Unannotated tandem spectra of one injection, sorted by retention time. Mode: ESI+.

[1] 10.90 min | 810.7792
mz = 184.0720 | relInt = 7.7
mz = 523.4684 | relInt = 2.2
mz = 537.5182 | relInt = 33.7
mz = 551.5011 | relInt = 7.3
mz = 563.5366 | relInt = 6.0
mz = 593.5491 | relInt = 17.4
mz = 619.5635 | relInt = 100.0
mz = 652.5422 | relInt = 2.5
mz = 793.5891 | relInt = 6.5
mz = 793.6407 | relInt = 3.3
mz = 793.7051 | relInt = 4.6
mz = 793.7371 | relInt = 3.1

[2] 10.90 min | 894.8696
mz = 549.4858 | relInt = 9.8
mz = 573.4857 | relInt = 5.5
mz = 575.4999 | relInt = 11.4
mz = 577.5186 | relInt = 35.6
mz = 578.5215 | relInt = 15.7
mz = 579.5266 | relInt = 23.8
mz = 591.5335 | relInt = 67.9
mz = 592.5360 | relInt = 31.3
mz = 593.5463 | relInt = 100.0
mz = 594.5521 | relInt = 30.7
mz = 595.5545 | relInt = 30.3
mz = 597.4847 | relInt = 25.3
mz = 599.5002 | relInt = 14.0
mz = 605.5490 | relInt = 55.3
mz = 606.5513 | relInt = 22.6
mz = 607.5551 | relInt = 28.0
mz = 619.5643 | relInt = 43.6
mz = 620.5665 | relInt = 15.8
mz = 621.5711 | relInt = 23.2
mz = 877.7274 | relInt = 17.0
mz = 892.7373 | relInt = 4.3
mz = 892.8289 | relInt = 63.2

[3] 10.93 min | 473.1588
mz = 134.9794 | relInt = 2.6
mz = 152.9885 | relInt = 2.6
mz = 159.1162 | relInt = 2.4
mz = 165.0903 | relInt = 8.4
mz = 177.0914 | relInt = 3.4
mz = 191.1064 | relInt = 4.2
mz = 195.0362 | relInt = 62.7
mz = 201.1266 | relInt = 2.4
mz = 219.1369 | relInt = 3.3
mz = 237.0825 | relInt = 90.1
mz = 245.1560 | relInt = 2.2
mz = 279.0912 | relInt = 4.6
mz = 289.1848 | relInt = 2.4
mz = 303.2295 | relInt = 3.2
mz = 345.2831 | relInt = 2.8
mz = 373.3122 | relInt = 3.0
mz = 401.3450 | relInt = 3.4
mz = 411.3560 | relInt = 2.4
mz = 428.3611 | relInt = 2.1
mz = 429.3719 | relInt = 100.0
mz = 439.3224 | relInt = 15.2
mz = 473.1573 | relInt = 7.4

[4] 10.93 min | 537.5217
mz = 57.0729 | relInt = 3.7
mz = 71.0876 | relInt = 4.2
mz = 165.0911 | relInt = 2.6
mz = 191.1040 | relInt = 3.4
mz = 195.0356 | relInt = 83.1
mz = 205.1221 | relInt = 2.5
mz = 219.1382 | relInt = 3.8
mz = 237.0838 | relInt = 100.0
mz = 279.0910 | relInt = 4.0
mz = 373.3102 | relInt = 3.8
mz = 387.3572 | relInt = 4.2
mz = 390.9733 | relInt = 2.1
mz = 429.3350 | relInt = 2.2
mz = 429.3714 | relInt = 92.3
mz = 439.3216 | relInt = 7.0
mz = 473.1536 | relInt = 5.2
mz = 473.3346 | relInt = 4.0
mz = 535.7975 | relInt = 2.5
mz = 537.5227 | relInt = 75.0

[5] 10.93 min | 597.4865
mz = 133.1042 | relInt = 2.0
mz = 145.0960 | relInt = 2.5
mz = 165.0945 | relInt = 3.6
mz = 195.0350 | relInt = 41.5
mz = 237.0818 | relInt = 43.6
mz = 373.3088 | relInt = 2.0
mz = 408.9877 | relInt = 2.8
mz = 428.0394 | relInt = 2.2
mz = 429.3699 | relInt = 58.7
mz = 439.3159 | relInt = 3.7
mz = 439.3341 | relInt = 2.2
mz = 473.1585 | relInt = 6.5
mz = 537.4509 | relInt = 3.2
mz = 537.5193 | relInt = 100.0
mz = 579.5176 | relInt = 6.7
mz = 597.4870 | relInt = 51.8

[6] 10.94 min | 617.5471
mz = 81.0699 | relInt = 1.0
mz = 95.0865 | relInt = 0.7
mz = 135.1172 | relInt = 0.9
mz = 147.1185 | relInt = 0.7
mz = 149.1324 | relInt = 0.8
mz = 195.0372 | relInt = 4.0
mz = 237.0832 | relInt = 8.6
mz = 263.2348 | relInt = 0.8
mz = 411.3560 | relInt = 2.0
mz = 429.3766 | relInt = 12.4
mz = 439.3223 | relInt = 0.6
mz = 473.1586 | relInt = 2.0
mz = 535.8301 | relInt = 0.9
mz = 537.2711 | relInt = 0.9
mz = 537.4608 | relInt = 2.0
mz = 537.5204 | relInt = 25.7
mz = 597.2271 | relInt = 0.7
mz = 597.4432 | relInt = 1.6
mz = 597.4791 | relInt = 15.6
mz = 597.5222 | relInt = 1.8
mz = 615.6135 | relInt = 1.9
mz = 617.5472 | relInt = 100.0

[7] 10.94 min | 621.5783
mz = 237.0838 | relInt = 3.2
mz = 429.3710 | relInt = 7.0
mz = 439.3160 | relInt = 2.0
mz = 537.4817 | relInt = 2.5
mz = 537.5215 | relInt = 11.8
mz = 558.1606 | relInt = 2.5
mz = 597.4902 | relInt = 6.7
mz = 615.5991 | relInt = 2.2
mz = 617.1801 | relInt = 4.4
mz = 617.5470 | relInt = 100.0
mz = 621.5804 | relInt = 24.3

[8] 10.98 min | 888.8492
mz = 263.2360 | relInt = 2.5
mz = 561.4857 | relInt = 2.1
mz = 575.5015 | relInt = 11.4
mz = 577.5173 | relInt = 2.5
mz = 587.5016 | relInt = 8.7
mz = 589.5172 | relInt = 100.0
mz = 590.5228 | relInt = 4.2
mz = 591.5336 | relInt = 89.7
mz = 600.5048 | relInt = 2.2
mz = 601.5169 | relInt = 78.1
mz = 603.5320 | relInt = 24.6
mz = 605.5466 | relInt = 2.5
mz = 606.5497 | relInt = 2.1
mz = 615.5309 | relInt = 14.7
mz = 617.5461 | relInt = 2.8
mz = 629.5480 | relInt = 2.6
mz = 659.5950 | relInt = 37.3
mz = 853.7631 | relInt = 2.4
mz = 871.7728 | relInt = 20.6
mz = 885.9837 | relInt = 2.1

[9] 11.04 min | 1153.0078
mz = 573.4855 | relInt = 3.2
mz = 575.5031 | relInt = 5.2
mz = 577.5168 | relInt = 2.6
mz = 597.4861 | relInt = 3.6
mz = 599.5018 | relInt = 7.4
mz = 601.5189 | relInt = 8.0
mz = 603.5289 | relInt = 2.2
mz = 623.5035 | relInt = 5.1
mz = 649.5219 | relInt = 2.1
mz = 651.5324 | relInt = 4.8
mz = 685.6100 | relInt = 7.3
mz = 687.6266 | relInt = 12.6
mz = 713.6423 | relInt = 19.0
mz = 735.6290 | relInt = 3.9
mz = 737.6395 | relInt = 7.3
mz = 853.7241 | relInt = 10.3
mz = 855.7377 | relInt = 8.1
mz = 879.7414 | relInt = 19.7
mz = 1017.8827 | relInt = 13.3
mz = 1034.9084 | relInt = 100.0
mz = 1153.0071 | relInt = 57.3

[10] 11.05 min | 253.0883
mz = 59.0643 | relInt = 40.7
mz = 88.9383 | relInt = 2.3
mz = 116.9691 | relInt = 42.0
mz = 134.9790 | relInt = 3.5
mz = 152.9890 | relInt = 3.0
mz = 195.0365 | relInt = 100.0
mz = 253.0899 | relInt = 6.0

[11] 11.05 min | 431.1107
mz = 116.9686 | relInt = 6.7
mz = 165.0911 | relInt = 4.4
mz = 166.0947 | relInt = 3.7
mz = 195.0364 | relInt = 94.0
mz = 237.0836 | relInt = 100.0
mz = 431.1116 | relInt = 5.2

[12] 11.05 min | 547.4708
mz = 165.0906 | relInt = 6.1
mz = 166.0949 | relInt = 5.3
mz = 191.1078 | relInt = 2.3
mz = 195.0362 | relInt = 100.0
mz = 205.1236 | relInt = 3.1
mz = 206.1294 | relInt = 2.3
mz = 237.0832 | relInt = 80.3
mz = 430.3773 | relInt = 6.8
mz = 431.1049 | relInt = 3.4
mz = 431.3795 | relInt = 48.8
mz = 547.4730 | relInt = 37.6

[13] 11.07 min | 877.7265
mz = 265.2529 | relInt = 2.7
mz = 575.5026 | relInt = 22.3
mz = 576.5057 | relInt = 38.0
mz = 577.5160 | relInt = 73.2
mz = 578.5192 | relInt = 100.0
mz = 579.5317 | relInt = 20.7
mz = 580.5357 | relInt = 29.6
mz = 602.5208 | relInt = 2.9
mz = 603.5322 | relInt = 57.0
mz = 604.5358 | relInt = 89.4
mz = 605.5487 | relInt = 2.9
mz = 606.5510 | relInt = 4.7
mz = 687.6264 | relInt = 3.0
mz = 860.7767 | relInt = 8.7
mz = 875.0228 | relInt = 4.0

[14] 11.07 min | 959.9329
mz = 575.5024 | relInt = 32.2
mz = 576.5062 | relInt = 47.6
mz = 577.5192 | relInt = 12.1
mz = 578.5229 | relInt = 18.4
mz = 601.5179 | relInt = 27.2
mz = 602.5214 | relInt = 44.3
mz = 603.5338 | relInt = 24.9
mz = 604.5377 | relInt = 41.4
mz = 630.5522 | relInt = 7.7
mz = 631.5648 | relInt = 14.4
mz = 632.5687 | relInt = 27.2
mz = 657.5782 | relInt = 10.8
mz = 658.5842 | relInt = 22.4
mz = 659.5961 | relInt = 38.3
mz = 660.5992 | relInt = 81.6
mz = 661.6113 | relInt = 47.7
mz = 662.6147 | relInt = 100.0
mz = 685.6110 | relInt = 23.1
mz = 686.6150 | relInt = 57.4
mz = 688.6305 | relInt = 10.9
mz = 877.7229 | relInt = 7.3
mz = 942.8546 | relInt = 30.4

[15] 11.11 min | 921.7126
mz = 575.5018 | relInt = 17.5
mz = 576.5054 | relInt = 21.7
mz = 577.5170 | relInt = 23.3
mz = 578.5219 | relInt = 25.0
mz = 592.5358 | relInt = 7.0
mz = 594.5511 | relInt = 6.9
mz = 599.5002 | relInt = 7.4
mz = 600.5063 | relInt = 9.3
mz = 605.5496 | relInt = 65.9
mz = 606.5524 | relInt = 84.4
mz = 619.5652 | relInt = 74.0
mz = 620.5688 | relInt = 100.0
mz = 621.5804 | relInt = 66.0
mz = 622.5844 | relInt = 87.8
mz = 623.5024 | relInt = 7.3
mz = 624.5059 | relInt = 10.5
mz = 633.5798 | relInt = 7.4
mz = 634.5836 | relInt = 10.0
mz = 647.5959 | relInt = 27.6
mz = 648.5055 | relInt = 6.4
mz = 648.5990 | relInt = 38.8
mz = 904.7477 | relInt = 11.7

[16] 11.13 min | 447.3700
mz = 139.0762 | relInt = 3.9
mz = 147.1162 | relInt = 5.3
mz = 149.1337 | relInt = 4.6
mz = 161.1323 | relInt = 13.1
mz = 165.0887 | relInt = 4.6
mz = 175.1497 | relInt = 5.1
mz = 195.0358 | relInt = 7.7
mz = 201.1667 | relInt = 3.4
mz = 215.1799 | relInt = 3.7
mz = 237.0849 | relInt = 3.6
mz = 243.2129 | relInt = 4.6
mz = 253.0784 | relInt = 4.9
mz = 257.2257 | relInt = 4.8
mz = 273.2618 | relInt = 4.2
mz = 287.2733 | relInt = 5.6
mz = 309.3035 | relInt = 5.2
mz = 369.3508 | relInt = 100.0
mz = 391.3060 | relInt = 3.9
mz = 419.3754 | relInt = 6.9
mz = 429.3642 | relInt = 5.5
mz = 429.3934 | relInt = 3.4
mz = 447.3738 | relInt = 51.2

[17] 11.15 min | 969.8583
mz = 59.0633 | relInt = 4.1
mz = 601.5148 | relInt = 5.0
mz = 602.5184 | relInt = 7.7
mz = 603.5317 | relInt = 2.9
mz = 604.5364 | relInt = 6.1
mz = 616.5375 | relInt = 2.8
mz = 617.5516 | relInt = 8.3
mz = 618.5519 | relInt = 16.6
mz = 619.5620 | relInt = 5.7
mz = 620.5685 | relInt = 11.3
mz = 630.5502 | relInt = 2.3
mz = 900.8079 | relInt = 2.1
mz = 917.7463 | relInt = 14.8
mz = 917.8307 | relInt = 100.0
mz = 969.8589 | relInt = 84.6

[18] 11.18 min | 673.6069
mz = 149.0968 | relInt = 5.2
mz = 161.0954 | relInt = 2.7
mz = 163.1115 | relInt = 6.0
mz = 165.0913 | relInt = 36.6
mz = 175.1115 | relInt = 3.0
mz = 177.0912 | relInt = 9.5
mz = 191.1064 | relInt = 6.7
mz = 201.1257 | relInt = 2.3
mz = 203.1062 | relInt = 2.6
mz = 205.1234 | relInt = 6.5
mz = 219.1380 | relInt = 2.8
mz = 233.1558 | relInt = 2.4
mz = 401.3400 | relInt = 2.0
mz = 411.3634 | relInt = 3.6
mz = 429.3712 | relInt = 100.0
mz = 673.6109 | relInt = 67.0

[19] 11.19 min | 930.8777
mz = 575.5027 | relInt = 6.3
mz = 589.5157 | relInt = 2.1
mz = 591.5336 | relInt = 5.1
mz = 593.5497 | relInt = 2.1
mz = 601.5182 | relInt = 12.6
mz = 602.5205 | relInt = 7.1
mz = 603.5323 | relInt = 83.2
mz = 604.5360 | relInt = 2.2
mz = 605.5472 | relInt = 10.6
mz = 617.5487 | relInt = 2.0
mz = 629.5489 | relInt = 43.5
mz = 630.5523 | relInt = 8.2
mz = 631.5634 | relInt = 100.0
mz = 632.5690 | relInt = 6.6
mz = 633.5790 | relInt = 41.2
mz = 657.5789 | relInt = 6.7
mz = 890.8140 | relInt = 7.3
mz = 895.8013 | relInt = 3.2
mz = 913.8176 | relInt = 16.9
mz = 927.8957 | relInt = 3.4

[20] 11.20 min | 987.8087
mz = 575.5015 | relInt = 4.0
mz = 576.5049 | relInt = 4.9
mz = 577.5189 | relInt = 5.9
mz = 603.5331 | relInt = 42.0
mz = 604.5367 | relInt = 54.4
mz = 605.5497 | relInt = 3.6
mz = 631.5657 | relInt = 5.0
mz = 632.5679 | relInt = 6.8
mz = 659.5958 | relInt = 8.1
mz = 660.5994 | relInt = 9.0
mz = 661.6118 | relInt = 8.2
mz = 685.6111 | relInt = 5.5
mz = 686.6149 | relInt = 12.1
mz = 687.6265 | relInt = 61.5
mz = 688.6293 | relInt = 100.0
mz = 689.6426 | relInt = 6.9
mz = 690.6460 | relInt = 13.3
mz = 713.6419 | relInt = 2.5
mz = 714.6458 | relInt = 6.2
mz = 716.6606 | relInt = 2.2
mz = 970.8849 | relInt = 13.6
mz = 984.7829 | relInt = 2.9

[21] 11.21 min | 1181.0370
mz = 576.5065 | relInt = 4.6
mz = 599.5018 | relInt = 7.4
mz = 601.5179 | relInt = 11.1
mz = 603.5330 | relInt = 44.1
mz = 604.5381 | relInt = 52.0
mz = 632.5663 | relInt = 5.8
mz = 659.5962 | relInt = 4.4
mz = 660.5983 | relInt = 7.2
mz = 685.6133 | relInt = 5.4
mz = 686.6160 | relInt = 12.2
mz = 687.6273 | relInt = 49.5
mz = 688.6303 | relInt = 100.0
mz = 689.6414 | relInt = 7.3
mz = 690.6461 | relInt = 14.2
mz = 714.6440 | relInt = 6.4
mz = 879.7456 | relInt = 4.4
mz = 881.7561 | relInt = 22.1
mz = 883.7701 | relInt = 10.4
mz = 907.7741 | relInt = 4.8
mz = 970.8889 | relInt = 6.2
mz = 987.9095 | relInt = 52.2
mz = 1181.0415 | relInt = 73.8

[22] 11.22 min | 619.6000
mz = 165.0903 | relInt = 3.4
mz = 175.1149 | relInt = 2.0
mz = 193.0865 | relInt = 2.7
mz = 289.2899 | relInt = 6.3
mz = 307.2983 | relInt = 10.4
mz = 319.2282 | relInt = 2.3
mz = 359.0273 | relInt = 2.5
mz = 361.2740 | relInt = 3.1
mz = 385.3452 | relInt = 5.1
mz = 399.3625 | relInt = 8.8
mz = 403.3536 | relInt = 4.6
mz = 417.3716 | relInt = 18.8
mz = 427.3570 | relInt = 10.7
mz = 445.3663 | relInt = 100.0

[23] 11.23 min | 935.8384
mz = 549.4855 | relInt = 7.1
mz = 550.4896 | relInt = 9.6
mz = 551.5004 | relInt = 9.1
mz = 552.5055 | relInt = 10.8
mz = 577.5182 | relInt = 29.1
mz = 578.5215 | relInt = 45.5
mz = 580.5374 | relInt = 5.8
mz = 605.5491 | relInt = 33.4
mz = 606.5524 | relInt = 57.4
mz = 607.5638 | relInt = 16.7
mz = 608.5681 | relInt = 26.6
mz = 633.5806 | relInt = 51.6
mz = 634.5841 | relInt = 100.0
mz = 635.5956 | relInt = 45.7
mz = 636.5993 | relInt = 88.0
mz = 661.6111 | relInt = 36.3
mz = 662.6152 | relInt = 83.5
mz = 664.6295 | relInt = 6.7
mz = 690.6467 | relInt = 9.5
mz = 910.7881 | relInt = 67.3
mz = 918.8535 | relInt = 5.0
mz = 932.9142 | relInt = 5.1

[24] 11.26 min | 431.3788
mz = 116.9688 | relInt = 8.6
mz = 134.9792 | relInt = 2.3
mz = 165.0912 | relInt = 7.7
mz = 166.0944 | relInt = 7.7
mz = 167.0955 | relInt = 3.0
mz = 195.0359 | relInt = 79.8
mz = 237.0830 | relInt = 100.0
mz = 431.3798 | relInt = 79.2

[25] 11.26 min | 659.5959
mz = 165.0917 | relInt = 2.4
mz = 166.0951 | relInt = 1.8
mz = 167.0972 | relInt = 0.8
mz = 195.0366 | relInt = 24.6
mz = 206.1254 | relInt = 0.7
mz = 237.0833 | relInt = 21.2
mz = 263.2353 | relInt = 0.8
mz = 321.3143 | relInt = 0.9
mz = 431.1053 | relInt = 1.5
mz = 431.3788 | relInt = 36.1
mz = 659.5945 | relInt = 100.0

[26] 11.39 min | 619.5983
mz = 195.0361 | relInt = 2.5
mz = 417.3789 | relInt = 2.7
mz = 445.3690 | relInt = 19.6
mz = 593.5693 | relInt = 91.2
mz = 619.5917 | relInt = 100.0

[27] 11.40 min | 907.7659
mz = 577.5187 | relInt = 0.8
mz = 578.5212 | relInt = 1.3
mz = 579.5326 | relInt = 1.1
mz = 580.5356 | relInt = 1.6
mz = 593.5706 | relInt = 0.6
mz = 603.5330 | relInt = 1.6
mz = 604.5369 | relInt = 1.4
mz = 605.5484 | relInt = 13.8
mz = 606.5531 | relInt = 22.8
mz = 607.5627 | relInt = 7.0
mz = 608.5666 | relInt = 10.1
mz = 619.5880 | relInt = 1.7
mz = 623.4984 | relInt = 1.1
mz = 625.5152 | relInt = 2.9
mz = 627.5303 | relInt = 0.8
mz = 633.5790 | relInt = 1.4
mz = 634.5837 | relInt = 2.6
mz = 904.8973 | relInt = 1.8
mz = 904.9686 | relInt = 0.6
mz = 907.7740 | relInt = 100.0

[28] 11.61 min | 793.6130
mz = 197.0806 | relInt = 5.9
mz = 217.0180 | relInt = 49.5
mz = 237.1129 | relInt = 1.2
mz = 263.1312 | relInt = 1.0
mz = 339.1969 | relInt = 1.1
mz = 355.1966 | relInt = 1.6
mz = 411.0471 | relInt = 14.3
mz = 493.4071 | relInt = 1.2
mz = 494.3932 | relInt = 1.7
mz = 495.4440 | relInt = 1.3
mz = 496.4473 | relInt = 1.8
mz = 520.4444 | relInt = 2.0
mz = 537.5253 | relInt = 1.1
mz = 548.4782 | relInt = 1.9
mz = 575.5008 | relInt = 1.1
mz = 576.5062 | relInt = 2.9
mz = 604.5377 | relInt = 1.4
mz = 652.5378 | relInt = 4.1
mz = 711.5534 | relInt = 1.1
mz = 729.5542 | relInt = 3.8
mz = 761.5883 | relInt = 1.9
mz = 793.6077 | relInt = 100.0

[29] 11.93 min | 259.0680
mz = 98.9764 | relInt = 2.2
mz = 156.9611 | relInt = 0.5
mz = 158.0124 | relInt = 12.8
mz = 176.0227 | relInt = 3.1
mz = 199.0389 | relInt = 0.7
mz = 217.0176 | relInt = 5.7
mz = 218.0209 | relInt = 10.6
mz = 218.0694 | relInt = 0.8
mz = 259.0645 | relInt = 100.0

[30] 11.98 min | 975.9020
mz = 59.0637 | relInt = 1.1
mz = 575.5002 | relInt = 1.1
mz = 576.5049 | relInt = 1.5
mz = 592.5384 | relInt = 1.1
mz = 603.5320 | relInt = 2.9
mz = 604.5367 | relInt = 4.4
mz = 606.5503 | relInt = 0.8
mz = 648.6046 | relInt = 1.2
mz = 673.6194 | relInt = 1.3
mz = 674.6218 | relInt = 3.6
mz = 675.6362 | relInt = 6.4
mz = 676.6424 | relInt = 13.1
mz = 677.6414 | relInt = 1.9
mz = 678.6464 | relInt = 3.6
mz = 688.6299 | relInt = 1.6
mz = 701.6625 | relInt = 1.9
mz = 702.6664 | relInt = 4.7
mz = 893.7552 | relInt = 1.3
mz = 906.7632 | relInt = 0.8
mz = 958.9168 | relInt = 1.7
mz = 972.8189 | relInt = 0.8
mz = 975.9067 | relInt = 100.0

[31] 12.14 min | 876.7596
mz = 575.5027 | relInt = 22.9
mz = 576.5063 | relInt = 9.4
mz = 577.5175 | relInt = 100.0
mz = 578.5212 | relInt = 8.0
mz = 579.5305 | relInt = 22.4
mz = 601.5166 | relInt = 2.7
mz = 602.5212 | relInt = 9.1
mz = 603.5331 | relInt = 77.5
mz = 605.5469 | relInt = 3.2
mz = 859.7710 | relInt = 6.1
mz = 874.0245 | relInt = 2.4

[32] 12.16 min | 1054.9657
mz = 195.0357 | relInt = 3.4
mz = 549.4849 | relInt = 2.9
mz = 577.5175 | relInt = 8.2
mz = 605.5476 | relInt = 8.3
mz = 717.6740 | relInt = 12.1
mz = 719.6903 | relInt = 18.9
mz = 745.7037 | relInt = 14.0
mz = 773.7390 | relInt = 2.4
mz = 1018.9665 | relInt = 100.0
mz = 1054.9601 | relInt = 56.2

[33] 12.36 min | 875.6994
mz = 263.2366 | relInt = 2.7
mz = 574.4897 | relInt = 3.1
mz = 575.5019 | relInt = 51.5
mz = 576.5055 | relInt = 93.9
mz = 577.5173 | relInt = 42.7
mz = 578.5203 | relInt = 78.6
mz = 601.5175 | relInt = 47.3
mz = 602.5211 | relInt = 100.0
mz = 603.5331 | relInt = 4.3
mz = 604.5366 | relInt = 8.7
mz = 840.7496 | relInt = 2.9
mz = 858.7593 | relInt = 21.6
mz = 873.0143 | relInt = 4.6

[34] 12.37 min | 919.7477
mz = 59.0639 | relInt = 5.5
mz = 574.4909 | relInt = 2.8
mz = 575.5012 | relInt = 18.4
mz = 576.5052 | relInt = 36.5
mz = 577.5168 | relInt = 16.0
mz = 578.5210 | relInt = 28.3
mz = 601.5174 | relInt = 17.4
mz = 602.5212 | relInt = 37.5
mz = 603.5328 | relInt = 3.4
mz = 604.5364 | relInt = 6.5
mz = 619.5631 | relInt = 3.1
mz = 620.5647 | relInt = 4.7
mz = 858.7646 | relInt = 6.3
mz = 875.7836 | relInt = 100.0

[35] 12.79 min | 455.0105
mz = 146.8737 | relInt = 5.5
mz = 148.8902 | relInt = 3.6
mz = 217.0179 | relInt = 2.7
mz = 218.0257 | relInt = 2.9
mz = 239.0000 | relInt = 61.6
mz = 250.9923 | relInt = 7.2
mz = 259.0659 | relInt = 2.6
mz = 260.0698 | relInt = 2.4
mz = 261.0684 | relInt = 3.1
mz = 261.1157 | relInt = 7.2
mz = 269.0038 | relInt = 26.3
mz = 287.0122 | relInt = 3.2
mz = 293.0066 | relInt = 2.0
mz = 293.0984 | relInt = 2.5
mz = 293.2099 | relInt = 2.2
mz = 311.0147 | relInt = 8.0
mz = 353.0591 | relInt = 2.3
mz = 368.9958 | relInt = 1.7
mz = 372.9431 | relInt = 1.6
mz = 394.9532 | relInt = 1.7
mz = 394.9740 | relInt = 1.7
mz = 455.0094 | relInt = 100.0

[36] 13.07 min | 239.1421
mz = 59.0633 | relInt = 1.2
mz = 84.0824 | relInt = 2.4
mz = 105.0354 | relInt = 1.8
mz = 116.9695 | relInt = 2.8
mz = 127.0501 | relInt = 1.6
mz = 152.0699 | relInt = 5.1
mz = 154.0854 | relInt = 6.9
mz = 155.0448 | relInt = 13.7
mz = 155.0939 | relInt = 1.1
mz = 157.0276 | relInt = 4.0
mz = 163.0746 | relInt = 11.1
mz = 169.0968 | relInt = 4.0
mz = 170.0807 | relInt = 7.8
mz = 170.9260 | relInt = 0.9
mz = 180.9783 | relInt = 2.1
mz = 195.0370 | relInt = 1.5
mz = 196.0394 | relInt = 3.9
mz = 197.0430 | relInt = 6.7
mz = 197.0933 | relInt = 29.3
mz = 197.1303 | relInt = 1.3
mz = 197.1433 | relInt = 4.6
mz = 239.1401 | relInt = 100.0

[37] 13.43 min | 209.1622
mz = 59.0638 | relInt = 6.2
mz = 84.0447 | relInt = 3.0
mz = 125.0711 | relInt = 19.1
mz = 130.9461 | relInt = 2.8
mz = 148.9575 | relInt = 47.7
mz = 149.0292 | relInt = 7.9
mz = 149.0706 | relInt = 13.9
mz = 150.0599 | relInt = 6.0
mz = 167.0838 | relInt = 21.0
mz = 167.1175 | relInt = 56.8
mz = 167.1422 | relInt = 4.2
mz = 209.1632 | relInt = 100.0

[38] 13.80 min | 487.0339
mz = 146.8733 | relInt = 7.4
mz = 148.8882 | relInt = 3.6
mz = 232.9816 | relInt = 5.5
mz = 250.9920 | relInt = 13.2
mz = 269.0039 | relInt = 18.3
mz = 287.0160 | relInt = 3.2
mz = 324.9070 | relInt = 3.2
mz = 342.9177 | relInt = 17.1
mz = 360.9296 | relInt = 14.7
mz = 384.9659 | relInt = 2.4
mz = 426.9214 | relInt = 2.0
mz = 427.0093 | relInt = 45.8
mz = 445.0209 | relInt = 100.0
mz = 459.0344 | relInt = 3.0
mz = 463.0395 | relInt = 2.1
mz = 485.0486 | relInt = 2.4
mz = 487.0320 | relInt = 26.9

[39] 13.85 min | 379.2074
mz = 143.1537 | relInt = 15.4
mz = 149.0231 | relInt = 100.0
mz = 172.9440 | relInt = 17.3
mz = 190.9535 | relInt = 5.5
mz = 214.9538 | relInt = 55.2
mz = 232.9642 | relInt = 59.2
mz = 234.9621 | relInt = 8.1
mz = 249.0787 | relInt = 6.8
mz = 250.9749 | relInt = 16.9
mz = 252.9080 | relInt = 5.8
mz = 256.9621 | relInt = 10.0
mz = 258.9619 | relInt = 11.9
mz = 270.9194 | relInt = 6.8
mz = 274.9753 | relInt = 12.8
mz = 275.0123 | relInt = 25.1
mz = 276.9727 | relInt = 14.5
mz = 293.0219 | relInt = 9.6
mz = 296.1888 | relInt = 5.1
mz = 296.9572 | relInt = 5.7
mz = 318.9818 | relInt = 7.9
mz = 336.9592 | relInt = 6.0
mz = 336.9872 | relInt = 7.2

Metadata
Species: Rattus norvegicus
Preparation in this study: Lipid extraction from supraspinatus muscle.
Time: 60 days after surgery
Material: supraspinatus muscle
Setting: left shoulder
Health: rotator cuff tear
Title: Metabolomics Workbench ST000666 - GNPS - Rat Rotator Cuff Lipidomics
